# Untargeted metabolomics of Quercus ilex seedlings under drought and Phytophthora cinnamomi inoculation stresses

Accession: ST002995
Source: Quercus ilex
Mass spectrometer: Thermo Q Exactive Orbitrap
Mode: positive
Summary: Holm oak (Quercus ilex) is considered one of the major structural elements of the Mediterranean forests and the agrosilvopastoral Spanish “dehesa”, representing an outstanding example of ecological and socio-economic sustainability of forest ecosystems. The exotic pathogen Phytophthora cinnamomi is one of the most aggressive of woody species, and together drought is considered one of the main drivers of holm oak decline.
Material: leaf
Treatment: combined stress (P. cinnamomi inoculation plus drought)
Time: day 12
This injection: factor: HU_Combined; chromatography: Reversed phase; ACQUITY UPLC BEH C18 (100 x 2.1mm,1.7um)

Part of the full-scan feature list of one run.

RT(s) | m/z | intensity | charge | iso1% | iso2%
13 | 118.0860 | 6.4e6 | 1 | 6 | -
20 | 196.0026 | 3.4e6 | - | - | -
21 | 167.9712 | 2.5e6 | - | - | -
22 | 132.9581 | 3.4e6 | - | - | -
22 | 104.9631 | 3.4e6 | - | - | -
22 | 141.9584 | 3.3e6 | - | - | -
22 | 184.9852 | 3.3e6 | 1 | 6 | 40
22 | 161.9692 | 3.1e6 | - | - | -
22 | 175.9848 | 2.5e6 | - | - | -
22 | 113.9635 | 2.4e6 | - | - | -
22 | 150.9686 | 2.3e6 | - | - | -
22 | 116.9717 | 1.9e6 | - | - | -
22 | 118.9788 | 1.7e6 | - | - | -
22 | 159.9689 | 1.5e6 | - | - | -
22 | 164.9842 | 1.5e6 | - | - | -
22 | 191.9716 | 4.3e6 | - | - | -
23 | 105.0025 | 1.0e7 | - | - | -
23 | 149.0023 | 1.2e7 | - | - | -
23 | 198.9849 | 1.2e7 | - | - | -
23 | 184.9693 | 1.1e7 | - | - | -
23 | 111.0231 | 1.0e7 | - | - | -
23 | 121.0074 | 7.0e6 | - | - | -
23 | 125.9858 | 5.5e6 | - | - | -
23 | 139.0179 | 5.0e6 | - | - | -
23 | 202.9799 | 4.1e6 | - | - | -
23 | 216.9955 | 4.1e6 | - | - | -
23 | 170.9900 | 3.9e6 | - | - | -
23 | 93.0125 | 3.0e6 | - | - | -
23 | 186.9671 | 2.3e6 | - | - | -
23 | 200.9825 | 1.9e6 | - | - | -
23 | 156.9744 | 1.9e6 | - | - | -
23 | 185.0056 | 1.8e6 | - | - | -
23 | 163.0179 | 1.5e6 | - | - | -
23 | 181.0284 | 1.5e6 | - | - | -
23 | 135.0230 | 1.4e6 | - | - | -
23 | 270.9546 | 3.4e6 | - | - | -
23 | 167.0128 | 2.5e6 | - | - | -
23 | 235.9462 | 1.3e6 | - | - | -
24 | 284.9703 | 4.1e6 | 1 | 20 | -
24 | 206.9928 | 3.0e6 | - | - | -
24 | 119.6344 | 1.7e6 | - | - | -
24 | 192.9772 | 2.6e6 | - | - | -
24 | 118.4065 | 2.5e6 | - | - | -
24 | 118.0347 | 1.6e6 | - | - | -
24 | 132.3111 | 1.6e6 | - | - | -
24 | 112.9666 | 1.3e6 | - | - | -
24 | 167.0217 | 8.0e6 | - | - | -
24 | 109.0344 | 4.7e6 | - | - | -
24 | 173.0656 | 4.1e6 | - | - | -
24 | 162.0299 | 3.9e6 | - | - | -
24 | 302.9711 | 3.1e6 | - | - | -
24 | 171.9913 | 3.0e6 | - | - | -
24 | 401.9394 | 2.9e6 | - | - | -
24 | 496.9084 | 2.3e6 | - | - | -
24 | 384.9255 | 2.2e6 | - | - | -
24 | 247.9034 | 1.8e6 | - | - | -
24 | 316.9508 | 1.6e6 | - | - | -
24 | 108.9617 | 1.6e6 | - | - | -
24 | 74.0141 | 1.6e6 | - | - | -
24 | 403.9373 | 1.5e6 | - | - | -
24 | 205.0041 | 1.4e6 | - | - | -
24 | 103.9663 | 1.3e6 | - | - | -
24 | 114.0398 | 1.3e7 | 1 | 16 | 18
24 | 129.0030 | 9.1e6 | - | - | -
24 | 73.0133 | 6.6e6 | - | - | -
24 | 231.9257 | 5.9e6 | - | - | -
24 | 115.0238 | 5.6e6 | - | - | -
24 | 158.9720 | 5.3e6 | - | - | -
24 | 263.9519 | 5.3e6 | - | - | -
24 | 287.9589 | 5.1e6 | - | - | -
24 | 236.9941 | 4.5e6 | - | - | -
24 | 382.9275 | 4.4e6 | - | - | -
24 | 135.9561 | 4.4e6 | - | - | -
24 | 170.0295 | 3.1e6 | - | - | -
24 | 402.9355 | 3.0e6 | - | - | -
24 | 88.9524 | 3.0e6 | - | - | -
24 | 262.9920 | 3.0e6 | - | - | -
24 | 344.9461 | 2.9e6 | - | - | -
24 | 138.9914 | 2.4e6 | - | - | -
24 | 70.9976 | 2.4e6 | - | - | -
24 | 156.0502 | 2.3e6 | - | - | -
24 | 312.9200 | 2.3e6 | - | - | -
24 | 124.9734 | 2.3e6 | - | - | -
24 | 383.9286 | 2.1e6 | - | - | -
24 | 328.9688 | 2.0e6 | - | - | -
24 | 426.9003 | 1.9e6 | - | - | -
24 | 188.0402 | 1.9e6 | - | - | -
24 | 284.9253 | 1.6e6 | - | - | -
24 | 277.9676 | 1.6e6 | - | - | -
24 | 302.9358 | 1.5e6 | - | - | -
24 | 469.9145 | 1.5e6 | - | - | -
24 | 468.9134 | 1.5e6 | - | - | -
24 | 98.9751 | 1.3e6 | - | - | -
25 | 248.9764 | 1.2e7 | 1 | 13 | 14
25 | 149.9717 | 1.2e7 | - | - | -
25 | 100.0242 | 1.2e7 | - | - | -
25 | 286.9582 | 1.2e7 | - | - | -
25 | 198.9397 | 9.8e6 | - | - | -
25 | 117.9455 | 9.3e6 | - | - | -
25 | 152.0456 | 9.0e6 | 1 | 16 | -
25 | 268.9474 | 8.4e6 | - | - | -
25 | 256.0148 | 7.6e6 | 1 | 28 | 32
25 | 70.9794 | 7.4e6 | - | - | -
25 | 223.9886 | 7.3e6 | - | - | -
25 | 163.9872 | 7.3e6 | - | - | -
25 | 300.9738 | 6.1e6 | - | - | -
25 | 152.0093 | 5.8e6 | - | - | -
25 | 82.0136 | 5.6e6 | - | - | -
25 | 217.9506 | 5.4e6 | 1 | 22 | -
25 | 400.9382 | 5.3e6 | - | - | -
25 | 159.0499 | 5.2e6 | - | - | -
25 | 398.9052 | 4.1e6 | 1 | 43 | 28
25 | 414.9539 | 3.9e6 | - | - | -
25 | 174.0608 | 3.8e6 | - | - | -
25 | 172.9876 | 3.7e6 | - | - | -
25 | 184.9596 | 3.7e6 | - | - | -
25 | 330.9305 | 3.7e6 | 1 | 27 | 37
25 | 183.9625 | 3.6e6 | - | - | -
25 | 222.9784 | 3.4e6 | - | - | -
25 | 270.9448 | 3.4e6 | - | - | -
25 | 181.0016 | 3.4e6 | - | - | -
25 | 166.9862 | 3.4e6 | - | - | -
25 | 269.9482 | 3.2e6 | - | - | -
25 | 144.9806 | 3.2e6 | - | - | -
25 | 301.9747 | 2.7e6 | - | - | -
25 | 314.9529 | 2.5e6 | - | - | -
25 | 141.0393 | 2.5e6 | - | - | -
25 | 124.0242 | 2.5e6 | - | - | -
25 | 138.9890 | 2.3e6 | - | - | -
25 | 152.0357 | 2.2e6 | - | - | -
25 | 416.9517 | 2.1e6 | - | - | -
25 | 224.9896 | 2.0e6 | - | - | -
25 | 251.0096 | 2.0e6 | - | - | -
25 | 77.0082 | 1.9e6 | - | - | -
25 | 272.9522 | 1.9e6 | - | - | -
25 | 260.9940 | 1.8e6 | - | - | -
25 | 497.9092 | 1.7e6 | - | - | -
25 | 251.1598 | 1.7e6 | - | - | -
25 | 155.0293 | 1.7e6 | - | - | -
25 | 304.9688 | 1.7e6 | - | - | -
25 | 225.9861 | 1.7e6 | - | - | -
25 | 190.9884 | 1.6e6 | - | - | -
25 | 72.0806 | 1.6e6 | - | - | -
25 | 163.9510 | 1.5e6 | - | - | -
25 | 240.9526 | 1.5e6 | - | - | -
25 | 272.9430 | 1.4e6 | - | - | -
25 | 362.9567 | 1.3e6 | - | - | -
25 | 160.0452 | 1.1e7 | 1 | 10 | 16
25 | 166.0248 | 7.0e6 | 1 | 14 | -
25 | 245.9413 | 6.1e6 | - | - | -
25 | 288.9554 | 4.7e6 | 1 | 30 | -
25 | 106.9630 | 4.5e6 | - | - | -
25 | 249.9362 | 4.3e6 | 1 | 22 | -
25 | 231.0346 | 4.1e6 | - | - | -
25 | 239.9662 | 3.4e6 | - | - | -
25 | 174.0244 | 3.3e6 | - | - | -
25 | 127.0343 | 3.3e6 | - | - | -
25 | 166.0611 | 2.2e6 | - | - | -
25 | 141.0136 | 2.2e6 | - | - | -
25 | 415.9552 | 2.1e6 | - | - | -
25 | 157.0146 | 1.9e6 | - | - | -
25 | 177.0066 | 1.8e6 | - | - | -
25 | 498.9060 | 1.8e6 | 1 | 53 | -
25 | 99.9349 | 1.7e6 | - | - | -
25 | 119.6377 | 1.7e6 | - | - | -
25 | 129.9789 | 1.6e6 | - | - | -
25 | 89.1071 | 1.6e6 | - | - | -
25 | 348.9411 | 1.5e6 | - | - | -
25 | 177.9666 | 1.4e6 | - | - | -
25 | 166.0276 | 1.4e6 | - | - | -
25 | 261.0454 | 1.3e6 | - | - | -
26 | 130.0861 | 1.0e7 | 1 | 9 | -
26 | 199.1075 | 4.9e6 | - | - | -
26 | 304.8918 | 1.1e7 | - | - | -
26 | 189.1595 | 7.2e6 | - | - | -
26 | 306.8897 | 3.0e6 | - | - | -
26 | 220.9305 | 2.7e6 | - | - | -
26 | 243.0936 | 2.7e6 | - | - | -
26 | 365.0106 | 1.7e6 | - | - | -
26 | 228.9088 | 1.5e6 | - | - | -
26 | 258.8990 | 1.2e7 | - | - | -
26 | 276.8710 | 7.4e6 | - | - | -
26 | 235.0564 | 6.8e6 | - | - | -
26 | 388.8531 | 4.8e6 | - | - | -
26 | 242.9252 | 3.2e6 | - | - | -
26 | 288.9180 | 2.6e6 | - | - | -
26 | 336.8432 | 2.3e6 | - | - | -
26 | 201.0157 | 1.6e6 | - | - | -
26 | 252.8821 | 1.4e6 | - | - | -
26 | 294.8433 | 1.3e6 | - | - | -
27 | 106.9503 | 6.8e6 | - | - | -
27 | 342.8603 | 5.4e6 | - | - | -
27 | 197.1007 | 5.2e6 | - | - | -
27 | 426.8215 | 5.0e6 | - | - | -
27 | 194.0324 | 1.6e6 | - | - | -
27 | 192.9984 | 1.2e7 | - | - | -
27 | 249.0451 | 1.1e7 | - | - | -
27 | 212.8514 | 4.1e6 | - | - | -
27 | 360.9207 | 2.8e6 | - | - | -
27 | 196.8776 | 2.7e6 | - | - | -
27 | 262.0683 | 1.5e6 | - | - | -
27 | 106.0495 | 9.6e6 | - | - | -
27 | 174.8956 | 8.5e6 | - | - | -
27 | 105.1038 | 7.4e6 | - | - | -
27 | 233.0503 | 7.4e6 | - | - | -
27 | 112.8955 | 2.7e6 | - | - | -
27 | 158.9216 | 2.7e6 | - | - | -
27 | 319.1004 | 2.0e6 | - | - | -
27 | 335.0935 | 1.7e6 | - | - | -
27 | 103.6051 | 1.7e6 | - | - | -
28 | 274.0891 | 1.3e7 | - | - | -
28 | 171.0835 | 1.1e7 | - | - | -
28 | 98.9838 | 9.2e6 | - | - | -
28 | 185.0319 | 7.4e6 | - | - | -
28 | 176.1160 | 5.4e6 | - | - | -
28 | 309.0577 | 4.4e6 | - | - | -
28 | 333.0690 | 2.8e6 | - | - | -
28 | 158.0921 | 2.2e6 | - | - | -
28 | 104.6121 | 1.7e6 | - | - | -
28 | 205.0677 | 9.2e6 | - | - | -
28 | 221.0417 | 7.2e6 | - | - | -
28 | 351.1466 | 7.2e6 | - | - | -
28 | 122.0809 | 7.2e6 | - | - | -
28 | 88.0391 | 6.6e6 | - | - | -
28 | 235.0210 | 6.1e6 | - | - | -
28 | 335.1516 | 6.0e6 | - | - | -
28 | 282.0867 | 4.9e6 | 2 | 31 | -
28 | 224.1124 | 4.5e6 | - | - | -
28 | 189.0365 | 4.2e6 | - | - | -
28 | 289.1025 | 2.9e6 | - | - | -
28 | 318.1290 | 2.5e6 | - | - | -
28 | 110.0710 | 2.4e6 | - | - | -
28 | 277.1503 | 2.1e6 | - | - | -
28 | 152.0914 | 2.1e6 | - | - | -
28 | 103.6069 | 1.9e6 | - | - | -
28 | 104.6101 | 1.9e6 | - | - | -
28 | 76.0391 | 1.8e6 | - | - | -
28 | 270.1178 | 1.1e7 | - | - | -
28 | 159.0761 | 9.5e6 | - | - | -
28 | 266.1229 | 8.6e6 | - | - | -
28 | 277.1025 | 6.6e6 | - | - | -
28 | 277.0315 | 5.5e6 | - | - | -
28 | 254.1230 | 5.4e6 | - | - | -
28 | 74.0233 | 5.0e6 | - | - | -
28 | 459.1813 | 4.6e6 | - | - | -
28 | 221.1127 | 3.9e6 | - | - | -
28 | 213.0964 | 3.8e6 | - | - | -
28 | 275.1233 | 3.7e6 | - | - | -
28 | 460.1653 | 3.7e6 | - | - | -
28 | 321.1400 | 3.6e6 | - | - | -
28 | 86.0598 | 3.3e6 | - | - | -
28 | 74.0598 | 3.1e6 | - | - | -
28 | 250.1645 | 2.9e6 | - | - | -
28 | 256.1020 | 2.8e6 | - | - | -
28 | 314.1076 | 2.8e6 | - | - | -
28 | 125.0595 | 2.6e6 | - | - | -
28 | 304.1499 | 2.4e6 | - | - | -
28 | 258.1444 | 2.2e6 | - | - | -
28 | 238.0917 | 2.2e6 | - | - | -
29 | 360.1493 | 1.2e7 | - | - | -
29 | 164.0914 | 1.2e7 | - | - | -
29 | 475.1759 | 1.2e7 | 1 | 17 | -
29 | 192.0862 | 1.1e7 | - | - | -
29 | 252.1073 | 9.7e6 | - | - | -
29 | 87.0439 | 8.8e6 | - | - | -
29 | 476.1602 | 7.9e6 | - | - | -
29 | 159.0647 | 7.1e6 | - | - | -
29 | 183.0860 | 7.1e6 | - | - | -
29 | 490.1757 | 7.1e6 | - | - | -
29 | 73.0282 | 6.6e6 | - | - | -
29 | 141.0656 | 6.4e6 | - | - | -
29 | 264.1073 | 6.3e6 | - | - | -
29 | 178.0706 | 5.9e6 | - | - | -
29 | 202.0707 | 5.9e6 | - | - | -
29 | 225.0154 | 5.7e6 | - | - | -
29 | 292.1023 | 5.0e6 | - | - | -
29 | 234.0968 | 4.9e6 | - | - | -
29 | 296.0973 | 4.8e6 | - | - | -
29 | 225.1077 | 4.7e6 | - | - | -
29 | 259.0920 | 4.6e6 | - | - | -
29 | 441.0996 | 4.2e6 | - | - | -
29 | 268.1023 | 4.2e6 | - | - | -
29 | 250.0917 | 4.1e6 | - | - | -
29 | 235.0920 | 4.0e6 | - | - | -
29 | 257.1126 | 3.8e6 | - | - | -
29 | 185.0442 | 3.7e6 | - | - | -
29 | 345.1385 | 3.6e6 | - | - | -
29 | 265.1026 | 3.6e6 | - | - | -
29 | 543.1313 | 3.5e6 | - | - | -
29 | 300.1284 | 3.2e6 | - | - | -
29 | 344.1545 | 3.2e6 | - | - | -
29 | 273.0965 | 3.0e6 | - | - | -
29 | 273.0634 | 2.9e6 | - | - | -
29 | 223.0808 | 2.9e6 | - | - | -
29 | 425.1046 | 2.9e6 | - | - | -
29 | 208.0812 | 2.9e6 | - | - | -
29 | 448.1651 | 2.8e6 | - | - | -
29 | 279.0819 | 2.8e6 | - | - | -
29 | 91.0388 | 2.8e6 | - | - | -
29 | 343.1232 | 2.6e6 | - | - | -
29 | 432.1704 | 2.2e6 | - | - | -
29 | 285.0635 | 2.1e6 | - | - | -
29 | 191.0658 | 2.0e6 | - | - | -
29 | 169.0492 | 2.0e6 | - | - | -
29 | 194.1020 | 1.8e6 | - | - | -
29 | 195.0861 | 1.8e6 | - | - | -
29 | 278.0866 | 1.7e6 | - | - | -
29 | 131.0337 | 1.7e6 | - | - | -
29 | 411.0891 | 1.6e6 | - | - | -
29 | 253.0914 | 1.5e6 | - | - | -
29 | 210.1334 | 1.4e6 | - | - | -
29 | 414.0448 | 1.4e6 | - | - | -
29 | 305.1338 | 1.3e7 | - | - | -
29 | 115.0388 | 1.2e7 | 1 | 8 | -
29 | 124.0390 | 1.2e7 | - | - | -
29 | 289.0914 | 1.0e7 | - | - | -
29 | 222.0967 | 9.2e6 | - | - | -
29 | 153.0755 | 8.5e6 | - | - | -
29 | 255.0971 | 7.9e6 | - | - | -
29 | 81.0333 | 6.7e6 | - | - | -
29 | 291.1070 | 6.5e6 | - | - | -
29 | 113.0231 | 6.4e6 | - | - | -
29 | 191.1023 | 6.3e6 | - | - | -
29 | 141.0180 | 5.9e6 | - | - | -
29 | 271.0807 | 5.4e6 | - | - | -
29 | 123.0550 | 5.2e6 | - | - | -
29 | 342.1389 | 4.5e6 | - | - | -
29 | 280.1022 | 3.9e6 | - | - | -
29 | 423.0890 | 3.3e6 | - | - | -
29 | 307.1018 | 3.2e6 | - | - | -
29 | 144.0652 | 3.0e6 | - | - | -
29 | 205.0815 | 2.8e6 | - | - | -
29 | 141.0544 | 2.8e6 | - | - | -
29 | 228.1073 | 2.6e6 | - | - | -
29 | 105.0545 | 2.6e6 | - | - | -
29 | 125.0232 | 2.6e6 | - | - | -
29 | 167.0336 | 2.5e6 | - | - | -
29 | 247.0808 | 2.5e6 | - | - | -
29 | 179.0546 | 2.4e6 | - | - | -
29 | 368.1545 | 2.3e6 | - | - | -
29 | 259.0809 | 2.2e6 | - | - | -
29 | 123.0649 | 2.1e6 | - | - | -
29 | 75.0439 | 1.7e6 | - | - | -
29 | 236.1124 | 1.4e6 | - | - | -
29 | 113.0706 | 7.9e6 | - | - | -
29 | 272.0872 | 7.1e6 | - | - | -
29 | 287.0790 | 6.1e6 | - | - | -
29 | 93.0544 | 5.6e6 | - | - | -
29 | 159.0285 | 5.5e6 | - | - | -
29 | 264.0709 | 5.3e6 | - | - | -
29 | 103.0387 | 5.2e6 | - | - | -
29 | 337.1116 | 4.7e6 | - | - | -
29 | 296.1335 | 4.6e6 | - | - | -
29 | 458.1861 | 3.8e6 | - | - | -
29 | 174.0393 | 3.7e6 | - | - | -
29 | 186.0758 | 3.3e6 | - | - | -
29 | 199.0709 | 3.3e6 | - | - | -
29 | 384.1493 | 2.9e6 | - | - | -
29 | 110.0598 | 2.9e6 | - | - | -
29 | 322.1417 | 2.7e6 | - | - | -
29 | 257.0686 | 2.5e6 | - | - | -
29 | 161.0441 | 2.0e6 | - | - | -
29 | 326.1438 | 1.7e6 | - | - | -
29 | 377.1048 | 1.6e6 | - | - | -
29 | 357.1384 | 9.3e6 | - | - | -
29 | 308.1336 | 8.8e6 | - | - | -
29 | 144.1017 | 7.8e6 | - | - | -
29 | 385.1334 | 7.6e6 | - | - | -
29 | 229.0814 | 5.6e6 | - | - | -
29 | 131.1176 | 5.5e6 | - | - | -
29 | 218.1019 | 5.0e6 | - | - | -
29 | 205.1180 | 3.3e6 | - | - | -
29 | 355.1230 | 2.8e6 | - | - | -
29 | 178.1071 | 1.8e6 | - | - | -
29 | 115.4801 | 1.6e6 | - | - | -
29 | 200.0914 | 1.4e6 | - | - | -
30 | 112.0472 | 1.1e7 | - | - | -
30 | 291.1294 | 8.9e6 | - | - | -
30 | 113.0594 | 7.7e6 | - | - | -
30 | 146.0445 | 7.5e6 | - | - | -
30 | 306.0928 | 6.8e6 | 1 | 13 | -
30 | 149.0806 | 6.5e6 | - | - | -
30 | 300.1549 | 6.2e6 | - | - | -
30 | 167.0910 | 4.8e6 | - | - | -
30 | 259.1284 | 4.3e6 | - | - | -
30 | 194.1384 | 4.0e6 | - | - | -
30 | 192.1592 | 3.5e6 | - | - | -
30 | 112.0868 | 3.4e6 | - | - | -
30 | 244.0924 | 3.4e6 | - | - | -
30 | 176.1278 | 3.0e6 | - | - | -
30 | 190.1070 | 2.9e6 | - | - | -
30 | 465.0656 | 2.8e6 | - | - | -
30 | 249.0713 | 2.8e6 | - | - | -
30 | 202.1070 | 2.6e6 | - | - | -
30 | 124.0868 | 2.5e6 | - | - | -
30 | 114.0912 | 2.5e6 | - | - | -
30 | 162.1122 | 2.4e6 | - | - | -
30 | 124.0755 | 2.2e6 | - | - | -
30 | 270.1079 | 2.1e6 | - | - | -
30 | 253.1025 | 2.1e6 | - | - | -
